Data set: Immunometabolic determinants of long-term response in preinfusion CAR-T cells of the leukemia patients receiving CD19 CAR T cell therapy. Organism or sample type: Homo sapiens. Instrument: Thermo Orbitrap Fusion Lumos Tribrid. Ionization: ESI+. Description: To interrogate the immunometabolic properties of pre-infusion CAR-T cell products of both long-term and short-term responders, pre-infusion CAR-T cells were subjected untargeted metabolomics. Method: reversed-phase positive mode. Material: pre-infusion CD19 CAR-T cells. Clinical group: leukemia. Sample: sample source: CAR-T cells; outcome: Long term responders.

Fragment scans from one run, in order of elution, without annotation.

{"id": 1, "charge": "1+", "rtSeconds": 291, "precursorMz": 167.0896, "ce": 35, "ms2": [[56.965, 9], [79.054, 4], [84.960, 75], [93.070, 3], [94.073, 4], [102.970, 12], [104.058, 20], [121.084, 100], [125.986, 3], [151.024, 3]]}

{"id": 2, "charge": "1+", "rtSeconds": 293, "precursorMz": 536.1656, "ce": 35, "ms2": [[73.047, 10], [91.057, 9], [149.045, 25], [167.055, 19], [221.085, 7], [223.063, 3], [225.043, 4], [239.095, 7], [281.051, 37], [283.030, 5], [299.062, 100], [326.967, 4], [341.017, 4], [344.977, 22], [359.029, 11], [415.038, 15], [503.109, 23], [519.139, 8], [536.166, 4]]}

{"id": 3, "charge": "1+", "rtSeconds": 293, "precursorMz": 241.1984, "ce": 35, "ms2": [[69.070, 3], [75.026, 68], [81.070, 3], [93.036, 100], [95.085, 4], [115.057, 7], [213.167, 8], [241.199, 43]]}

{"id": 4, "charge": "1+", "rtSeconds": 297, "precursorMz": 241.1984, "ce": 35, "ms2": [[75.026, 54], [93.037, 100], [115.057, 8], [213.167, 4], [241.199, 40]]}

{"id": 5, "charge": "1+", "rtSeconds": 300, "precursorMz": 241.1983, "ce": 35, "ms2": [[75.026, 61], [93.036, 100], [115.057, 9], [116.053, 6], [213.167, 6], [241.199, 35]]}

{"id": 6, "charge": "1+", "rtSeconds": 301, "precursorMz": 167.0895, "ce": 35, "ms2": [[56.965, 12], [79.054, 4], [84.960, 88], [94.073, 3], [102.970, 13], [104.058, 19], [120.981, 4], [121.084, 100], [149.096, 4]]}

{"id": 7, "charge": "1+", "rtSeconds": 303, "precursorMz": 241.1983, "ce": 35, "ms2": [[75.026, 65], [93.037, 100], [95.085, 3], [115.057, 7], [116.053, 4], [213.167, 5], [241.199, 42]]}

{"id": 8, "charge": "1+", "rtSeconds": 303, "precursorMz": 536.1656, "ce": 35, "ms2": [[73.047, 13], [91.057, 5], [149.045, 23], [167.055, 20], [221.084, 5], [223.065, 5], [239.095, 5], [281.051, 38], [283.030, 9], [299.062, 100], [326.965, 3], [344.977, 17], [359.029, 13], [415.038, 23], [503.108, 28], [519.140, 8], [536.168, 6]]}

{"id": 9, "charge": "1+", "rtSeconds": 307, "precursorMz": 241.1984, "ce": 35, "ms2": [[75.026, 70], [93.036, 100], [95.085, 4], [115.057, 9], [213.167, 7], [241.199, 41]]}

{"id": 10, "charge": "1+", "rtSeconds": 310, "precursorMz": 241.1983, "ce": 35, "ms2": [[75.026, 69], [81.070, 3], [93.037, 100], [115.057, 8], [213.167, 6], [241.199, 41]]}

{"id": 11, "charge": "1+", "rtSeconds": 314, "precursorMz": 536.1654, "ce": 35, "ms2": [[73.047, 8], [91.057, 5], [149.045, 25], [167.055, 17], [221.085, 6], [223.064, 3], [225.044, 3], [239.095, 6], [281.051, 34], [283.031, 7], [299.062, 100], [344.977, 18], [359.030, 11], [415.038, 19], [503.108, 28], [519.140, 7], [536.170, 3]]}

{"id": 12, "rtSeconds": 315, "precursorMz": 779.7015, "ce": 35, "ms2": [[260.107, 11], [725.932, 13], [726.430, 6], [726.510, 16], [726.622, 17], [726.733, 13], [726.844, 17], [726.953, 12], [774.516, 6], [775.521, 7], [777.975, 7], [778.067, 7], [779.704, 100]]}

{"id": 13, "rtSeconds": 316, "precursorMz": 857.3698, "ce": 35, "ms2": [[178.287, 5], [260.107, 3], [682.384, 3], [725.932, 2], [789.979, 2], [790.482, 2], [817.072, 3], [817.198, 4], [817.323, 6], [817.453, 2], [817.574, 3], [851.571, 2], [855.579, 4], [855.672, 3], [855.773, 7], [857.374, 100]]}

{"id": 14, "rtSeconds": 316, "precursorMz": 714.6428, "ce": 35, "ms2": [[260.107, 9], [653.858, 8], [653.959, 12], [654.060, 13], [654.160, 13], [654.260, 7], [654.360, 9], [682.886, 6], [713.064, 8], [714.646, 100]]}

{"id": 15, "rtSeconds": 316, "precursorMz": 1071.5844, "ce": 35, "ms2": [[260.107, 3], [909.845, 2], [1039.328, 1], [1064.464, 2], [1064.589, 2], [1066.339, 2], [1067.208, 2], [1069.082, 2], [1069.334, 3], [1069.467, 3], [1069.586, 2], [1069.836, 3], [1071.589, 100]]}

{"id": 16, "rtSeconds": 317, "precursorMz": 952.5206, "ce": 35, "ms2": [[178.280, 5], [178.290, 4], [260.107, 4], [909.845, 2], [913.503, 3], [913.702, 3], [913.903, 3], [933.797, 3], [933.938, 2], [944.524, 2], [946.071, 2], [946.183, 2], [946.298, 3], [947.738, 4], [947.865, 2], [947.964, 2], [949.183, 2], [949.405, 2], [950.294, 2], [950.408, 2], [950.520, 4], [950.631, 5], [950.745, 5], [950.859, 2], [950.966, 2], [952.525, 100]]}

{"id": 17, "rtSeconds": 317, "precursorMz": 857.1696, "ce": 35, "ms2": [[260.107, 9], [682.633, 6], [725.927, 7], [726.429, 7], [789.978, 6], [790.479, 6], [815.323, 6], [817.072, 17], [817.196, 10], [817.322, 21], [817.446, 17], [817.574, 10], [817.698, 5], [817.821, 6], [851.669, 5], [855.471, 6], [855.570, 12], [857.173, 100]]}

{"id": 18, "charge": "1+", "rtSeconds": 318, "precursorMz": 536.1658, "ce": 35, "ms2": [[73.047, 8], [91.057, 6], [149.045, 26], [167.055, 14], [221.085, 4], [223.064, 4], [225.043, 7], [239.096, 5], [281.052, 30], [283.031, 7], [299.062, 100], [326.964, 4], [344.977, 16], [359.029, 9], [415.038, 19], [503.109, 25], [519.140, 9], [536.164, 4]]}

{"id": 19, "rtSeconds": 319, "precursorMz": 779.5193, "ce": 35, "ms2": [[178.279, 9], [178.289, 9], [260.107, 6], [682.637, 5], [725.933, 6], [726.510, 6], [726.620, 10], [726.733, 17], [726.846, 9], [761.753, 5], [774.069, 6], [775.337, 5], [777.887, 6], [777.975, 8], [779.523, 100]]}

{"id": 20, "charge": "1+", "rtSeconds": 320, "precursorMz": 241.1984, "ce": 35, "ms2": [[59.031, 4], [75.026, 76], [93.037, 100], [115.057, 9], [213.167, 5], [241.199, 40]]}

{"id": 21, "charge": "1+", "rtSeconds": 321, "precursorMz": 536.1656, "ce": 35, "ms2": [[73.047, 10], [91.057, 7], [149.045, 28], [167.055, 22], [221.084, 6], [223.063, 5], [225.043, 5], [239.095, 4], [281.052, 35], [283.031, 11], [299.062, 100], [344.977, 22], [359.029, 8], [415.038, 17], [503.109, 22], [519.140, 9], [536.166, 4]]}

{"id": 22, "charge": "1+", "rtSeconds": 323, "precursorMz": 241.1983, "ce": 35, "ms2": [[55.054, 3], [75.026, 74], [81.070, 3], [93.037, 100], [115.057, 6], [119.053, 3], [157.105, 3], [176.982, 3], [213.168, 9], [241.199, 39]]}

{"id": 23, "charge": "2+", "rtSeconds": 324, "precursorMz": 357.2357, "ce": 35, "ms2": [[87.045, 11], [89.060, 100], [91.058, 5], [102.068, 15], [122.744, 6], [124.082, 11], [133.087, 97], [149.592, 6], [149.600, 11], [149.608, 17], [149.616, 27], [149.626, 27], [149.634, 17], [149.642, 8], [149.651, 7], [155.100, 11], [177.114, 51], [178.283, 7], [180.995, 5], [199.127, 23], [209.079, 7], [221.140, 16], [221.616, 5], [243.153, 7], [287.010, 14], [304.205, 5], [340.212, 33], [340.714, 22], [359.031, 16], [406.850, 6], [414.053, 6], [459.284, 14], [503.311, 18], [540.993, 5], [547.338, 9], [681.649, 6]]}

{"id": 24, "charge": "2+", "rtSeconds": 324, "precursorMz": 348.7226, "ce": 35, "ms2": [[80.054, 8], [88.736, 7], [89.060, 100], [102.068, 10], [108.251, 7], [113.767, 7], [116.994, 8], [122.700, 7], [124.081, 16], [133.086, 88], [134.089, 9], [136.062, 59], [147.953, 7], [163.061, 7], [177.113, 27], [178.285, 13], [221.138, 16], [229.144, 12], [344.469, 7], [503.308, 12]]}

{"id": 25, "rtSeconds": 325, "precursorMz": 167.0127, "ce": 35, "ms2": [[56.965, 11], [79.054, 4], [84.960, 100], [102.970, 14], [104.058, 12], [109.065, 4], [121.084, 59], [125.986, 4]]}

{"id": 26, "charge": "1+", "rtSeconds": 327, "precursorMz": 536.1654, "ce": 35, "ms2": [[73.047, 10], [91.057, 6], [149.045, 27], [167.055, 17], [221.084, 6], [223.064, 6], [225.043, 6], [239.095, 5], [281.052, 37], [283.031, 5], [299.062, 100], [326.966, 3], [341.018, 4], [344.977, 24], [359.029, 11], [415.037, 17], [503.109, 27], [519.140, 10], [536.167, 4]]}

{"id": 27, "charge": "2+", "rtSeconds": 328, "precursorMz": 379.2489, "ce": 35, "ms2": [[87.044, 8], [89.060, 77], [102.068, 10], [117.091, 4], [124.081, 4], [133.086, 100], [134.090, 7], [142.783, 4], [146.094, 9], [151.951, 4], [155.099, 11], [171.786, 4], [177.113, 49], [178.281, 19], [178.291, 10], [190.108, 4], [199.126, 13], [199.627, 6], [207.344, 5], [221.139, 30], [226.934, 4], [243.153, 7], [247.177, 6], [265.166, 7], [282.902, 5], [300.423, 5], [355.632, 5], [362.224, 43], [362.726, 21], [459.281, 15], [480.329, 6], [503.308, 14], [521.988, 5], [547.336, 10], [591.360, 6], [668.683, 6]]}

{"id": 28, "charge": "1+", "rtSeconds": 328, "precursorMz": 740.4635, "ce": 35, "ms2": [[87.045, 21], [89.060, 90], [131.071, 10], [133.087, 100], [175.097, 9], [177.114, 30], [196.228, 7], [221.140, 12], [239.301, 8], [241.969, 8], [715.957, 13], [723.445, 87], [740.471, 63]]}

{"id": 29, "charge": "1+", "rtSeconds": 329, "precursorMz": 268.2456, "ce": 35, "ms2": [[59.031, 9], [61.010, 4], [68.075, 3], [73.047, 12], [75.026, 11], [77.042, 18], [85.036, 4], [91.057, 15], [93.037, 11], [105.073, 5], [115.928, 3], [119.089, 5], [136.062, 100], [137.077, 4], [161.105, 4], [189.895, 4], [227.219, 6], [245.230, 10]]}

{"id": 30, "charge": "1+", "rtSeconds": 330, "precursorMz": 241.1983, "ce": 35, "ms2": [[75.026, 78], [81.070, 4], [93.037, 100], [115.057, 7], [116.053, 3], [119.052, 4], [213.167, 11], [241.199, 45]]}

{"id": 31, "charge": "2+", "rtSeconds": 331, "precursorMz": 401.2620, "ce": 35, "ms2": [[87.044, 6], [89.060, 70], [102.068, 12], [121.926, 3], [124.081, 5], [131.071, 5], [133.086, 100], [146.094, 5], [146.442, 4], [155.099, 13], [158.065, 4], [167.367, 4], [177.113, 54], [178.282, 25], [178.291, 8], [199.126, 31], [199.627, 6], [221.139, 41], [221.640, 7], [243.152, 13], [264.105, 4], [265.165, 11], [309.192, 6], [379.700, 5], [384.237, 66], [384.739, 29], [389.104, 5], [392.749, 8], [393.250, 5], [459.283, 9], [461.415, 5], [503.310, 13], [547.335, 13], [591.361, 12], [635.387, 5], [796.843, 5]]}

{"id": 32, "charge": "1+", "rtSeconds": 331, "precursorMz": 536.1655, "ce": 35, "ms2": [[73.047, 13], [91.057, 6], [149.045, 28], [167.055, 21], [221.085, 6], [223.064, 4], [225.043, 7], [239.095, 7], [245.983, 3], [281.052, 34], [283.031, 7], [299.062, 100], [301.117, 3], [344.977, 19], [359.029, 9], [415.037, 18], [503.109, 27], [519.140, 9], [536.166, 7]]}

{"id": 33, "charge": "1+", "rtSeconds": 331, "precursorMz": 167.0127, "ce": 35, "ms2": [[56.965, 10], [79.054, 4], [84.960, 100], [102.970, 15], [104.058, 11], [121.084, 55], [125.986, 3]]}

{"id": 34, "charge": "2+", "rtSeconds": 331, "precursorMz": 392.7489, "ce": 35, "ms2": [[87.044, 8], [89.060, 72], [117.343, 9], [124.081, 11], [133.086, 100], [144.977, 9], [146.094, 9], [148.525, 7], [149.580, 9], [149.589, 8], [149.597, 11], [149.605, 26], [149.614, 43], [149.623, 52], [149.632, 35], [149.640, 20], [149.648, 11], [149.656, 10], [150.924, 8], [151.848, 8], [155.099, 10], [159.724, 9], [160.336, 8], [160.467, 8], [163.613, 8], [177.113, 33], [178.280, 8], [178.288, 13], [199.126, 22], [214.784, 10], [221.139, 25], [282.106, 10], [330.836, 11], [413.243, 11], [547.336, 11], [728.599, 10]]}

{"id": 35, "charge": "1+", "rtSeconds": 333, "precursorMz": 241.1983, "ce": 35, "ms2": [[59.031, 5], [75.026, 78], [81.070, 3], [93.036, 100], [115.057, 9], [119.052, 4], [213.168, 5], [241.199, 45]]}

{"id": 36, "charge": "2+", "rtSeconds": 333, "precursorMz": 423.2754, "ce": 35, "ms2": [[89.060, 70], [102.067, 13], [131.070, 5], [133.086, 100], [134.089, 5], [149.595, 6], [149.604, 10], [149.612, 19], [149.621, 24], [149.630, 16], [149.638, 8], [149.646, 5], [155.099, 15], [177.112, 55], [178.288, 9], [190.651, 5], [199.125, 33], [199.627, 10], [221.139, 47], [221.641, 6], [229.653, 6], [243.152, 17], [343.742, 5], [377.284, 5], [406.249, 69], [406.751, 32], [414.762, 16], [415.264, 5], [503.307, 6], [547.335, 9], [591.359, 13], [608.384, 6], [621.105, 5], [635.387, 12], [652.417, 7], [679.411, 10]]}

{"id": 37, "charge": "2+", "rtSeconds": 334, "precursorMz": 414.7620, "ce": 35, "ms2": [[89.060, 71], [100.438, 7], [102.068, 13], [106.433, 6], [107.110, 7], [109.047, 10], [114.399, 7], [114.703, 7], [119.321, 7], [121.215, 6], [121.872, 7], [124.073, 9], [133.086, 100], [133.476, 11], [149.568, 12], [149.593, 15], [149.601, 24], [149.609, 42], [149.618, 53], [149.627, 55], [149.636, 29], [149.644, 14], [177.112, 34], [178.286, 23], [199.126, 17], [221.139, 12], [294.437, 11], [344.977, 39], [451.314, 12], [538.417, 13], [588.451, 12], [783.068, 12]]}

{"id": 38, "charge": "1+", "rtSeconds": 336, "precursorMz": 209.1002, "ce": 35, "ms2": [[104.058, 6], [121.084, 100], [163.095, 4], [167.090, 8]]}

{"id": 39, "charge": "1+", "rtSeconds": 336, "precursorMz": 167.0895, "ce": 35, "ms2": [[56.965, 4], [84.960, 55], [102.970, 9], [104.058, 13], [121.084, 100]]}

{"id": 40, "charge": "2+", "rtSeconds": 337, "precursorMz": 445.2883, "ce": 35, "ms2": [[102.068, 9], [124.081, 7], [133.086, 100], [134.090, 7], [149.045, 23], [149.587, 6], [149.596, 7], [149.604, 10], [149.612, 20], [149.621, 28], [149.630, 20], [149.638, 10], [149.646, 6], [167.055, 11], [177.113, 42], [178.288, 7], [191.082, 13], [199.126, 24], [221.139, 37], [221.640, 6], [225.044, 9], [243.152, 7], [265.164, 7], [283.176, 8], [324.987, 6], [341.019, 21], [359.030, 77], [360.030, 9], [428.263, 33], [428.766, 17], [429.090, 28], [436.777, 8], [437.278, 10], [591.360, 7], [652.415, 7], [679.416, 9]]}
